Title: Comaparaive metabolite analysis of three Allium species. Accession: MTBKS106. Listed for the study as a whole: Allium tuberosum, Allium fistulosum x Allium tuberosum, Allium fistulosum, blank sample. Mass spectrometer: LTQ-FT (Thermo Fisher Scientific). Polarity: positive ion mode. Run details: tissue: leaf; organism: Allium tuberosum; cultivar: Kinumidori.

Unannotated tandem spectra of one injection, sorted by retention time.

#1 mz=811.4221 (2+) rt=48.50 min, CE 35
• 1222.543 [7]
• 1221.575 [11]
• 1166.612 [6]
• 1165.562 [18]
• 1164.557 [30]
• 1066.548 [6]
• 1065.485 [13]
• 994.524 [7]
• 801.737 [11]
• 794.079 [5]
• 793.443 [9]
• 792.757 [5]
• 789.019 [8]
• 788.082 [33]
• 737.104 [100]
• 736.395 [98]
• 723.602 [5]
• 722.678 [18]
• 680.976 [15]
• 680.063 [83]
• 666.617 [13]
• 665.835 [15]

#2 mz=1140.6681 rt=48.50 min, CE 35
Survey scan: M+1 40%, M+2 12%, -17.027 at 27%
• 1122.634 [42]
• 1121.592 [38]
• 1112.747 [3]
• 1111.614 [3]
• 1083.715 [4]
• 1082.629 [98]
• 1081.600 [100]
• 1054.680 [2]
• 1053.639 [2]
• 1011.623 [3]
• 1010.678 [4]

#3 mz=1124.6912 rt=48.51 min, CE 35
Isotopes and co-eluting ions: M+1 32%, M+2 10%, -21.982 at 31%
• 1106.687 [25]
• 1105.647 [11]
• 1096.642 [4]
• 1067.707 [5]
• 1066.656 [100]
• 1065.698 [55]
• 1038.680 [3]
• 995.636 [7]
• 994.578 [5]
• 864.516 [2]

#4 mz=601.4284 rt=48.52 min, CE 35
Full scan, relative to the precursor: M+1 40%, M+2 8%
• 583.323 [100]
• 565.425 [13]
• 527.372 [3]
• 509.350 [32]
• 508.433 [7]
• 491.426 [24]
• 421.403 [4]
• 403.259 [4]
• 398.987 [3]
• 393.372 [13]
• 377.278 [4]
• 301.240 [7]
• 300.301 [4]
• 287.269 [3]
• 286.314 [4]
• 283.295 [4]
• 247.250 [4]
• 222.170 [4]
• 221.139 [28]
• 209.217 [5]
• 203.189 [7]
• 197.212 [4]

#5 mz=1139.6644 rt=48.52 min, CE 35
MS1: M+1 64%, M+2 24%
• 1122.625 [4]
• 1121.581 [40]
• 1111.631 [2]
• 1082.685 [9]
• 1081.643 [100]
• 1053.610 [3]
• 1010.540 [4]

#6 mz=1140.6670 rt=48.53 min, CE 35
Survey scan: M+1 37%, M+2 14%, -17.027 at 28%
• 1123.733 [2]
• 1122.646 [40]
• 1121.635 [30]
• 1112.707 [4]
• 1083.609 [5]
• 1082.628 [100]
• 1081.589 [77]
• 1054.651 [3]
• 1011.656 [6]
• 1010.539 [3]

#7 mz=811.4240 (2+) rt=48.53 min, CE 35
• 1222.586 [7]
• 1221.556 [10]
• 1166.640 [5]
• 1165.503 [18]
• 1164.512 [25]
• 1066.499 [7]
• 1065.497 [9]
• 994.499 [6]
• 801.729 [10]
• 793.669 [12]
• 792.857 [5]
• 789.037 [7]
• 788.091 [24]
• 737.923 [5]
• 737.057 [99]
• 736.362 [100]
• 727.728 [6]
• 722.624 [20]
• 681.017 [15]
• 680.090 [71]
• 666.485 [11]
• 665.831 [9]

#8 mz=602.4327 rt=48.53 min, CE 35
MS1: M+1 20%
• 584.414 [46]
• 583.403 [100]
• 566.472 [7]
• 565.379 [16]
• 510.307 [13]
• 509.346 [43]
• 492.368 [7]
• 491.352 [22]
• 421.440 [6]
• 394.375 [6]
• 393.219 [20]
• 377.243 [6]
• 375.275 [8]
• 301.241 [8]
• 287.240 [7]
• 286.318 [6]
• 222.212 [6]
• 221.156 [34]
• 209.129 [9]
• 207.014 [8]
• 203.135 [5]
• 191.156 [4]

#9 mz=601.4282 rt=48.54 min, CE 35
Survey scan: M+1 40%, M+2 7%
• 583.323 [100]
• 565.475 [12]
• 509.410 [36]
• 508.315 [6]
• 491.270 [25]
• 442.344 [5]
• 425.364 [4]
• 421.342 [5]
• 393.334 [14]
• 391.384 [5]
• 375.297 [5]
• 301.205 [7]
• 287.278 [7]
• 286.334 [4]
• 275.276 [4]
• 247.251 [4]
• 222.243 [5]
• 221.108 [25]
• 208.901 [5]
• 207.263 [8]
• 203.125 [6]
• 191.216 [4]

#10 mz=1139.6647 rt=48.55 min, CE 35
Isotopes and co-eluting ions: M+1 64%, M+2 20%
• 1122.659 [4]
• 1121.637 [39]
• 1111.619 [3]
• 1082.724 [9]
• 1081.571 [100]
• 1053.682 [4]
• 1010.480 [4]

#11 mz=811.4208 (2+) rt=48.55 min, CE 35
• 1222.564 [6]
• 1221.592 [11]
• 1166.538 [6]
• 1165.570 [17]
• 1164.581 [25]
• 1066.581 [9]
• 1065.476 [14]
• 994.478 [5]
• 802.211 [7]
• 801.488 [6]
• 794.142 [8]
• 793.244 [10]
• 789.008 [8]
• 788.110 [34]
• 737.953 [8]
• 737.004 [100]
• 736.299 [91]
• 728.074 [6]
• 722.643 [20]
• 681.051 [17]
• 680.092 [86]
• 666.076 [22]

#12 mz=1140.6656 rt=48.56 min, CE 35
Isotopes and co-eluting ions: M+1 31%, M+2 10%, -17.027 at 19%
• 1122.653 [30]
• 1121.642 [39]
• 1112.715 [3]
• 1111.576 [3]
• 1083.598 [2]
• 1082.630 [76]
• 1081.636 [100]
• 1054.643 [3]
• 1053.579 [3]
• 1011.561 [3]
• 1010.610 [4]

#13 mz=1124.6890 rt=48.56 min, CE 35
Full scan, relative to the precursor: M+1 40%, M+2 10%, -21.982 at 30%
• 1106.704 [25]
• 1105.691 [13]
• 1096.653 [4]
• 1067.746 [5]
• 1066.698 [100]
• 1065.791 [69]
• 1038.752 [4]
• 995.621 [7]
• 994.711 [5]
• 864.496 [2]

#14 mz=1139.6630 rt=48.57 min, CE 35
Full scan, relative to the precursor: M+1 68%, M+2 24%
• 1122.609 [4]
• 1121.593 [43]
• 1111.556 [3]
• 1082.537 [8]
• 1081.567 [100]
• 1053.643 [3]
• 1010.519 [4]

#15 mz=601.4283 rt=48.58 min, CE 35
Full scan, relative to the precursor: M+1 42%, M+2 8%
• 583.230 [100]
• 565.262 [12]
• 509.433 [32]
• 508.455 [8]
• 491.392 [31]
• 421.285 [4]
• 399.034 [4]
• 393.439 [10]
• 392.379 [4]
• 391.451 [4]
• 387.321 [4]
• 375.372 [6]
• 301.316 [8]
• 300.307 [6]
• 287.298 [9]
• 286.190 [5]
• 285.252 [4]
• 263.263 [4]
• 247.090 [5]
• 221.256 [31]
• 209.089 [5]
• 207.244 [4]

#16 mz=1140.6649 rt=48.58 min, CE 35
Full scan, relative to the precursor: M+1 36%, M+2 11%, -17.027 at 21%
• 1122.621 [43]
• 1121.643 [34]
• 1112.801 [3]
• 1111.682 [3]
• 1083.623 [4]
• 1082.637 [100]
• 1081.666 [99]
• 1054.762 [2]
• 1053.778 [3]
• 1011.584 [5]
• 1010.558 [4]
• 914.507 [2]

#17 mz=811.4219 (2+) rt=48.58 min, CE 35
• 1222.544 [6]
• 1221.515 [7]
• 1166.582 [3]
• 1165.557 [11]
• 1164.546 [17]
• 1066.556 [4]
• 1065.481 [7]
• 994.460 [3]
• 801.689 [6]
• 793.955 [3]
• 793.267 [7]
• 789.076 [5]
• 788.162 [19]
• 737.534 [16]
• 736.644 [100]
• 727.730 [4]
• 723.019 [10]
• 722.339 [6]
• 681.063 [8]
• 680.053 [46]
• 666.093 [14]
• 456.266 [2]

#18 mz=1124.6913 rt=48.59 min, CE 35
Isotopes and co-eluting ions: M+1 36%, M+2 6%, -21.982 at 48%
• 1106.624 [21]
• 1105.694 [23]
• 1096.648 [3]
• 1095.615 [4]
• 1067.672 [4]
• 1066.632 [87]
• 1065.673 [100]
• 1038.646 [3]
• 1037.662 [4]
• 995.617 [6]
• 994.596 [9]
• 863.444 [3]

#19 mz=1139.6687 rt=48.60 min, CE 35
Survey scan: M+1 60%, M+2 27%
• 1122.644 [4]
• 1121.571 [38]
• 1111.590 [3]
• 1082.637 [8]
• 1081.617 [100]
• 1053.591 [2]
• 1010.548 [4]

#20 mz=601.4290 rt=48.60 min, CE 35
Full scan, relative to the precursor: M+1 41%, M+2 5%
• 583.446 [100]
• 582.747 [20]
• 565.478 [13]
• 509.297 [41]
• 508.307 [11]
• 491.300 [30]
• 442.067 [6]
• 425.098 [5]
• 421.312 [6]
• 419.461 [5]
• 393.310 [10]
• 391.343 [6]
• 375.243 [10]
• 367.303 [6]
• 301.269 [9]
• 300.234 [6]
• 287.178 [7]
• 286.209 [5]
• 275.328 [5]
• 222.173 [6]
• 221.087 [41]
• 203.140 [6]

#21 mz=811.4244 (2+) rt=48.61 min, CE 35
• 1222.579 [9]
• 1221.542 [11]
• 1166.483 [6]
• 1165.569 [15]
• 1164.543 [28]
• 1066.506 [8]
• 1065.427 [13]
• 994.478 [8]
• 801.682 [13]
• 793.184 [13]
• 789.007 [9]
• 788.138 [31]
• 737.561 [30]
• 736.919 [80]
• 736.287 [100]
• 727.695 [10]
• 722.717 [24]
• 680.973 [17]
• 680.097 [90]
• 666.559 [14]
• 665.816 [14]
• 308.261 [5]

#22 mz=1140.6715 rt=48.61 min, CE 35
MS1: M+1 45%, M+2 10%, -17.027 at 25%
• 1122.652 [31]
• 1121.646 [36]
• 1112.743 [2]
• 1111.697 [2]
• 1083.606 [4]
• 1082.656 [78]
• 1081.689 [100]
• 1054.733 [2]
• 1053.693 [2]
• 1011.601 [3]
• 1010.570 [4]

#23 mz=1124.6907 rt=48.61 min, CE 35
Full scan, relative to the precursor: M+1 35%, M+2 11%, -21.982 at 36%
• 1106.704 [27]
• 1105.661 [19]
• 1096.732 [3]
• 1095.879 [3]
• 1067.670 [7]
• 1066.637 [100]
• 1065.641 [73]
• 1038.683 [4]
• 1037.669 [3]
• 995.613 [7]
• 994.652 [6]
• 864.537 [3]
• 863.456 [2]

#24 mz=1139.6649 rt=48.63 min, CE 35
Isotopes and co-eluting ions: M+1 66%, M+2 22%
• 1122.692 [4]
• 1121.583 [39]
• 1111.615 [2]
• 1082.712 [9]
• 1081.602 [100]
• 1053.578 [3]
• 1010.577 [4]

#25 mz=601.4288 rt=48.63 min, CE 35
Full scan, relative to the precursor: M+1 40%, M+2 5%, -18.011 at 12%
• 583.421 [100]
• 582.544 [22]
• 565.504 [13]
• 520.280 [4]
• 509.344 [31]
• 508.508 [15]
• 491.490 [20]
• 478.435 [6]
• 442.422 [4]
• 425.383 [6]
• 398.900 [5]
• 393.361 [15]
• 391.287 [6]
• 375.267 [8]
• 299.317 [6]
• 287.217 [8]
• 286.241 [7]
• 247.226 [5]
• 222.162 [6]
• 221.121 [37]
• 209.201 [5]
• 207.214 [5]

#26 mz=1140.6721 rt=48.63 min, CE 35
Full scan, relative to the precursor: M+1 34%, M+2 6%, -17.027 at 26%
• 1122.610 [34]
• 1121.581 [37]
• 1111.613 [3]
• 1083.652 [4]
• 1082.580 [88]
• 1081.591 [100]
• 1054.575 [2]
• 1053.598 [2]
• 1011.670 [3]
• 1010.526 [4]

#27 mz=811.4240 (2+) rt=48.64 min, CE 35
• 1222.556 [5]
• 1221.593 [8]
• 1165.657 [9]
• 1164.595 [19]
• 1066.492 [3]
• 1065.450 [8]
• 994.500 [4]
• 801.720 [8]
• 794.132 [5]
• 793.216 [7]
• 788.594 [11]
• 787.852 [12]
• 737.507 [20]
• 736.591 [100]
• 727.739 [5]
• 723.086 [8]
• 722.339 [5]
• 681.505 [4]
• 680.529 [25]
• 679.819 [30]
• 666.635 [8]
• 665.844 [8]

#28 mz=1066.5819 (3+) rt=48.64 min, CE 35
• 1039.812 [32]
• 1038.689 [100]
• 1037.832 [17]
• 1022.496 [18]
• 996.776 [22]
• 995.685 [100]
• 994.802 [42]
• 977.571 [16]
• 949.730 [55]
• 949.008 [53]
• 933.728 [10]
• 918.533 [7]
• 913.224 [10]
• 865.469 [12]
• 864.622 [65]
• 863.695 [64]
• 821.572 [17]
• 786.565 [14]
• 768.270 [9]
• 710.508 [8]
• 496.391 [11]
• 419.554 [9]

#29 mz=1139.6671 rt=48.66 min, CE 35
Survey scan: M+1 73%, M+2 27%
• 1122.570 [3]
• 1121.636 [37]
• 1111.594 [3]
• 1082.579 [8]
• 1081.599 [100]
• 1053.671 [3]
• 1010.545 [4]

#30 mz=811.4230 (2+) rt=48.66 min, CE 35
• 1222.649 [6]
• 1221.640 [6]
• 1166.592 [3]
• 1165.560 [11]
• 1164.530 [15]
• 1066.591 [4]
• 1065.471 [6]
• 994.526 [4]
• 801.790 [6]
• 794.107 [5]
• 793.374 [5]
• 789.102 [3]
• 788.110 [16]
• 737.538 [14]
• 736.606 [100]
• 728.151 [4]
• 722.990 [12]
• 722.372 [5]
• 681.057 [10]
• 680.079 [49]
• 666.087 [10]
• 439.284 [3]

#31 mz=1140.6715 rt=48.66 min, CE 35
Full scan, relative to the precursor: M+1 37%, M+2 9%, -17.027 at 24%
• 1122.640 [41]
• 1121.682 [37]
• 1112.770 [3]
• 1111.614 [2]
• 1083.692 [3]
• 1082.649 [100]
• 1081.696 [96]
• 1054.691 [3]
• 1053.733 [3]
• 1011.556 [4]
• 1010.463 [4]

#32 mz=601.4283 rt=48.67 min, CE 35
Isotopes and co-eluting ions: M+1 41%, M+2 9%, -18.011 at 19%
• 583.367 [100]
• 582.504 [17]
• 565.275 [15]
• 509.415 [36]
• 508.360 [13]
• 491.318 [28]
• 478.512 [6]
• 425.336 [5]
• 421.451 [6]
• 419.409 [6]
• 398.807 [5]
• 393.330 [13]
• 392.363 [6]
• 375.324 [7]
• 365.290 [5]
• 301.245 [7]
• 300.245 [7]
• 299.295 [7]
• 287.255 [9]
• 286.199 [6]
• 221.156 [34]
• 203.173 [7]

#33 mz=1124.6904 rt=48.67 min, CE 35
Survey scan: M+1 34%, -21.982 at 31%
• 1106.679 [26]
• 1105.653 [23]
• 1096.733 [4]
• 1095.579 [4]
• 1067.597 [5]
• 1066.637 [98]
• 1065.698 [100]
• 1038.663 [4]
• 1037.763 [4]
• 995.614 [8]
• 994.570 [9]
• 864.611 [2]
• 863.506 [3]

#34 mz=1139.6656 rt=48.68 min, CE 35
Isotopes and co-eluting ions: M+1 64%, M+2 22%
• 1122.723 [3]
• 1121.627 [39]
• 1111.620 [3]
• 1082.568 [9]
• 1081.575 [100]
• 1053.566 [3]
• 1010.573 [5]

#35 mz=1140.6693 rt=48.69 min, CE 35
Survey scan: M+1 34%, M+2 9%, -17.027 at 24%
• 1122.698 [38]
• 1121.650 [31]
• 1112.729 [3]
• 1111.726 [3]
• 1083.574 [4]
• 1082.666 [100]
• 1081.643 [86]
• 1054.715 [3]
• 1053.750 [2]
• 1011.635 [4]
• 1010.613 [4]

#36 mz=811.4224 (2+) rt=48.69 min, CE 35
• 1222.521 [7]
• 1221.540 [11]
• 1165.562 [16]
• 1164.573 [34]
• 1066.536 [6]
• 1065.499 [13]
• 994.556 [6]
• 801.703 [11]
• 794.135 [5]
• 793.186 [14]
• 789.032 [12]
• 788.104 [37]
• 738.021 [7]
• 737.095 [100]
• 736.364 [100]
• 727.918 [11]
• 722.649 [18]
• 681.024 [24]
• 680.035 [85]
• 666.599 [16]
• 665.824 [14]
• 308.167 [6]

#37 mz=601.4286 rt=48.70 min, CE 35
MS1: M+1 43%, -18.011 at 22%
• 583.435 [100]
• 582.688 [24]
• 565.427 [13]
• 527.673 [4]
• 509.495 [28]
• 508.768 [21]
• 491.379 [27]
• 421.313 [4]
• 419.032 [4]
• 393.355 [13]
• 375.307 [7]
• 319.227 [5]
• 301.220 [6]
• 300.174 [7]
• 299.210 [5]
• 287.311 [4]
• 247.095 [5]
• 223.228 [5]
• 222.222 [7]
• 221.125 [41]
• 209.128 [7]
• 203.196 [7]

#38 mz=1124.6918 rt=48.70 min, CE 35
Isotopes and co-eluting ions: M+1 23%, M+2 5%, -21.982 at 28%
• 1106.648 [27]
• 1105.647 [18]
• 1096.687 [4]
• 1095.764 [3]
• 1067.582 [6]
• 1066.635 [100]
• 1065.675 [86]
• 1038.727 [4]
• 1037.748 [2]
• 995.590 [7]
• 994.622 [6]
• 863.479 [3]

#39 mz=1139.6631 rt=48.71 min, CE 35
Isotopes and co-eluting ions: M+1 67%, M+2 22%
• 1122.784 [4]
• 1121.610 [40]
• 1111.628 [2]
• 1082.594 [9]
• 1081.598 [100]
• 1053.734 [3]
• 1010.524 [4]

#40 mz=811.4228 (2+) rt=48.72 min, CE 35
• 1222.571 [4]
• 1221.620 [5]
• 1166.573 [4]
• 1165.570 [11]
• 1164.544 [17]
• 1066.489 [4]
• 1065.475 [7]
• 994.478 [3]
• 801.767 [9]
• 793.667 [8]
• 789.072 [5]
• 788.112 [19]
• 738.029 [3]
• 737.381 [18]
• 736.578 [100]
• 727.651 [4]
• 723.560 [5]
• 722.640 [13]
• 680.987 [10]
• 680.104 [48]
• 666.926 [3]
• 666.092 [11]

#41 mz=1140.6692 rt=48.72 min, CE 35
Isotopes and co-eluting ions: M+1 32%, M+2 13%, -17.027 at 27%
• 1122.664 [38]
• 1121.628 [22]
• 1112.590 [3]
• 1083.707 [6]
• 1082.638 [100]
• 1081.641 [57]
• 1054.671 [3]
• 1011.657 [4]
• 1010.481 [3]

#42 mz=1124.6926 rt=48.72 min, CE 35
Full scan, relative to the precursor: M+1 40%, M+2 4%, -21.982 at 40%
• 1106.667 [25]
• 1105.619 [13]
• 1096.616 [4]
• 1067.767 [4]
• 1066.679 [100]
• 1065.699 [61]
• 1038.672 [4]
• 1037.674 [2]
• 995.621 [8]
• 994.567 [5]
• 864.569 [2]

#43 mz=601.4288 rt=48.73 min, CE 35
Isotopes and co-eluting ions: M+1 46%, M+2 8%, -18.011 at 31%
• 583.396 [100]
• 582.508 [42]
• 565.349 [14]
• 564.379 [9]
• 509.364 [33]
• 508.352 [22]
• 491.338 [16]
• 478.391 [14]
• 442.410 [9]
• 425.401 [9]
• 421.038 [10]
• 393.422 [15]
• 392.453 [8]
• 377.336 [8]
• 375.413 [12]
• 319.222 [13]
• 300.290 [9]
• 287.330 [8]
• 247.178 [9]
• 222.240 [11]
• 221.151 [50]
• 209.187 [8]

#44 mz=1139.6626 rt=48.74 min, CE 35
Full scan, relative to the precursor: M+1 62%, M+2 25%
• 1122.784 [3]
• 1121.603 [38]
• 1111.587 [3]
• 1082.714 [10]
• 1081.586 [100]
• 1053.570 [2]
• 1010.616 [5]

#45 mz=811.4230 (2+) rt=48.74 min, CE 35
• 1222.627 [4]
• 1221.617 [7]
• 1166.537 [3]
• 1165.505 [10]
• 1164.532 [14]
• 1066.563 [3]
• 1065.559 [8]
• 994.449 [4]
• 801.674 [6]
• 793.610 [7]
• 792.891 [3]
• 788.927 [4]
• 788.135 [19]
• 738.021 [4]
• 737.413 [16]
• 736.602 [100]
• 727.680 [5]
• 723.144 [8]
• 722.373 [6]
• 681.091 [9]
• 680.099 [54]
• 666.091 [14]

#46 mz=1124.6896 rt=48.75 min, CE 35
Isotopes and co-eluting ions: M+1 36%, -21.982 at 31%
• 1106.656 [28]
• 1105.588 [8]
• 1096.626 [4]
• 1067.734 [6]
• 1066.630 [100]
• 1065.712 [52]
• 1062.785 [2]
• 1038.694 [5]
• 995.615 [7]
• 994.639 [4]
• 949.632 [2]
• 864.580 [2]
• 863.571 [3]

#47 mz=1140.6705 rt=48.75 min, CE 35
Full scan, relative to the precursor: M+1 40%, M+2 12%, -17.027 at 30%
• 1122.623 [43]
• 1121.599 [27]
• 1112.614 [2]
• 1083.530 [5]
• 1082.607 [100]
• 1081.595 [81]
• 1054.588 [3]
• 1053.630 [3]
• 1011.613 [4]
• 1010.537 [3]

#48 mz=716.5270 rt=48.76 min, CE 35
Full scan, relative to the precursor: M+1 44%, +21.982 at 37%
• 575.454 [100]
• 554.409 [4]
• 445.053 [3]
• 429.048 [5]
• 371.158 [3]
• 355.099 [2]
• 341.001 [3]

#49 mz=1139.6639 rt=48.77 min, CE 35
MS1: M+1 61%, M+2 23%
• 1122.690 [4]
• 1121.639 [37]
• 1111.592 [4]
• 1082.673 [12]
• 1081.592 [100]
• 1053.595 [3]
• 1010.558 [4]

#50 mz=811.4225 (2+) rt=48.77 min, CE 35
• 1222.589 [4]
• 1221.605 [5]
• 1166.622 [4]
• 1165.522 [10]
• 1164.544 [15]
• 1066.568 [4]
• 1065.521 [7]
• 994.422 [4]
• 801.718 [5]
• 793.553 [7]
• 792.824 [3]
• 789.064 [6]
• 788.128 [14]
• 737.498 [18]
• 736.566 [100]
• 727.688 [3]
• 722.681 [10]
• 680.470 [26]
• 679.831 [26]
• 667.076 [3]
• 666.070 [12]
• 308.157 [3]

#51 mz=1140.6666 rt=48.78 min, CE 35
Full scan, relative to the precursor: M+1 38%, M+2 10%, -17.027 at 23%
• 1122.667 [32]
• 1121.634 [41]
• 1112.612 [2]
• 1111.717 [3]
• 1083.580 [4]
• 1082.653 [78]
• 1081.646 [100]
• 1054.743 [3]
• 1053.644 [3]
• 1011.654 [4]
• 1010.559 [5]

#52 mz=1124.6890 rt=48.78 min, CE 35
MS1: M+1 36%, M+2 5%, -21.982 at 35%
• 1106.656 [24]
• 1105.637 [14]
• 1096.671 [4]
• 1095.690 [3]
• 1067.625 [6]
• 1066.620 [100]
• 1065.641 [60]
• 1062.757 [2]
• 1038.697 [4]
• 1037.620 [2]
• 995.639 [6]
• 994.655 [6]
• 864.555 [2]

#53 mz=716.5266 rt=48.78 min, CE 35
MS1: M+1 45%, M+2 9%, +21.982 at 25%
• 575.408 [100]
• 554.390 [4]
• 444.965 [4]
• 429.051 [6]
• 370.950 [3]
• 355.112 [2]
• 341.051 [3]

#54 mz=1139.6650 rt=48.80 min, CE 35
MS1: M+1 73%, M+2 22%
• 1122.691 [3]
• 1121.662 [39]
• 1111.728 [3]
• 1082.672 [8]
• 1081.626 [100]
• 1053.617 [3]
• 1010.585 [4]

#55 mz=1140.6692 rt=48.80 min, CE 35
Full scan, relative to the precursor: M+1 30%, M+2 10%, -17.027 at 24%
• 1122.636 [42]
• 1121.575 [34]
• 1112.673 [3]
• 1111.635 [3]
• 1083.639 [6]
• 1082.617 [100]
• 1081.596 [92]
• 1054.657 [2]
• 1053.575 [3]
• 1011.568 [4]
• 1010.600 [5]

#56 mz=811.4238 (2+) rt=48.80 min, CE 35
• 1222.612 [3]
• 1221.594 [6]
• 1165.610 [9]
• 1164.533 [15]
• 1066.442 [4]
• 1065.416 [7]
• 995.516 [2]
• 994.486 [4]
• 801.802 [7]
• 794.045 [4]
• 793.201 [7]
• 788.594 [8]
• 787.882 [10]
• 737.456 [12]
• 736.575 [100]
• 728.087 [4]
• 723.430 [3]
• 722.631 [14]
• 681.077 [7]
• 680.125 [45]
• 666.110 [13]
• 308.199 [3]

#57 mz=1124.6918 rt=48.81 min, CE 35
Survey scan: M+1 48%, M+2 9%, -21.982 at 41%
• 1106.656 [26]
• 1105.656 [21]
• 1096.725 [4]
• 1095.662 [4]
• 1067.755 [5]
• 1066.652 [100]
• 1065.706 [86]
• 1038.731 [4]
• 1037.645 [3]
• 995.683 [6]
• 994.564 [7]
• 898.597 [2]
• 863.485 [3]

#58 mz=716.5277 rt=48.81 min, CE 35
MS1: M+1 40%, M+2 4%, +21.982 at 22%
• 575.488 [100]
• 554.452 [3]
• 428.927 [3]
• 371.001 [3]
• 355.070 [2]
• 341.118 [2]

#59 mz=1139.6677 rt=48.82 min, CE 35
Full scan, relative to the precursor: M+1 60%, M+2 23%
• 1122.679 [3]
• 1121.607 [39]
• 1111.595 [3]
• 1082.680 [9]
• 1081.575 [100]
• 1053.554 [3]
• 1010.544 [4]

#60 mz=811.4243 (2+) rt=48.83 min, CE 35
• 1222.566 [3]
• 1221.532 [8]
• 1166.479 [3]
• 1165.546 [10]
• 1164.600 [17]
• 1066.542 [4]
• 1065.542 [8]
• 994.480 [3]
• 802.132 [3]
• 794.074 [5]
• 793.245 [7]
• 789.008 [5]
• 788.099 [18]
• 737.498 [21]
• 736.607 [100]
• 727.705 [4]
• 723.076 [8]
• 722.367 [8]
• 681.066 [8]
• 680.095 [53]
• 666.885 [4]
• 666.081 [12]

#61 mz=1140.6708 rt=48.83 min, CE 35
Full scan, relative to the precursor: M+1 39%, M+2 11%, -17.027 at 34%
• 1122.589 [44]
• 1121.558 [20]
• 1112.702 [4]
• 1083.648 [4]
• 1082.618 [100]
• 1081.587 [61]
• 1054.474 [3]
• 1011.699 [4]
• 1010.571 [3]

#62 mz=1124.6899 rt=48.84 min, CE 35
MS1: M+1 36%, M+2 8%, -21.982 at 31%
• 1106.685 [27]
• 1105.630 [20]
• 1096.724 [4]
• 1095.631 [3]
• 1067.696 [7]
• 1066.640 [100]
• 1065.664 [97]
• 1038.679 [3]
• 1037.652 [3]
• 995.615 [8]
• 994.581 [7]
• 864.532 [2]
• 863.483 [3]

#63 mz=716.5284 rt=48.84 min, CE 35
• 575.473 [100]
• 554.421 [4]
• 444.935 [3]
• 428.970 [5]
• 371.061 [3]
• 355.193 [2]
• 341.116 [2]
